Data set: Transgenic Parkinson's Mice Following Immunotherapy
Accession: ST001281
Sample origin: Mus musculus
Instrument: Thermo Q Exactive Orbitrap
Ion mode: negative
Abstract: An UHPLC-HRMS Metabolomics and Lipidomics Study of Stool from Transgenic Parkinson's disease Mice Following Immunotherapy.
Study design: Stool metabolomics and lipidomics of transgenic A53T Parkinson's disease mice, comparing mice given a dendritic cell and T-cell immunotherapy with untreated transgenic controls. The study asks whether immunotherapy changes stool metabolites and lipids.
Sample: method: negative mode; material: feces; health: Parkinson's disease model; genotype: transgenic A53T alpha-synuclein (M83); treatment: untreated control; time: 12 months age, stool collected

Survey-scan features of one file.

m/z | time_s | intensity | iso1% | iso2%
248.974 | 521 | 7.6e4 | - | -
385.939 | 521 | 8.0e5 | - | -
668.841 | 521 | 4.4e5 | 14 | 39
522.915 | 521 | 2.7e5 | - | -
504.937 | 522 | 7.2e4 | - | -
834.633 | 528 | 8.8e4 | 57 | 18
663.531 | 534 | 1.3e5 | 34 | 8
248.974 | 540 | 7.0e4 | - | -
806.593 | 542 | 8.9e5 | 49 | 14
874.580 | 542 | 9.0e4 | 53 | 15
536.885 | 543 | 2.4e5 | - | -
718.540 | 552 | 2.6e5 | 46 | -
384.915 | 554 | 6.9e4 | - | -
1064.811 | 555 | 5.1e5 | 19 | -
944.810 | 555 | 6.8e4 | - | -
677.546 | 556 | 2.1e7 | 42 | 10
609.558 | 556 | 7.8e6 | 41 | 9
656.886 | 556 | 6.5e6 | 11 | -
792.861 | 556 | 3.6e6 | 13 | -
928.836 | 556 | 1.2e6 | 16 | 5
1200.786 | 556 | 2.4e5 | - | -
723.536 | 556 | 1.7e5 | - | -
672.860 | 556 | 1.6e5 | - | -
1194.769 | 556 | 1.4e5 | - | -
808.835 | 556 | 1.2e5 | 14 | -
801.819 | 556 | 1.2e5 | - | -
1336.761 | 556 | 1.1e5 | - | -
1330.744 | 556 | 7.4e4 | - | -
599.530 | 556 | 1.2e5 | 43 | 28
770.866 | 556 | 9.7e4 | - | -
724.539 | 557 | 9.5e4 | 33 | -
888.680 | 568 | 1.4e5 | 57 | 15
862.664 | 573 | 2.5e5 | 50 | 16
930.652 | 573 | 8.0e4 | - | -
691.562 | 581 | 7.5e4 | 46 | -
876.680 | 596 | 1.0e5 | 58 | 19
705.578 | 607 | 5.7e6 | 44 | 11
637.590 | 607 | 1.7e6 | 43 | -
890.696 | 623 | 2.0e5 | 53 | 17
862.656 | 642 | 7.4e4 | 51 | 17
796.630 | 656 | 7.5e4 | - | -
733.609 | 668 | 8.0e4 | - | -
226.979 | 686 | 4.0e6 | 5 | -
705.578 | 800 | 7.6e4 | - | -
677.547 | 804 | 1.0e5 | - | -
242.944 | 826 | 1.3e5 | - | -
228.906 | 922 | 7.3e4 | - | -
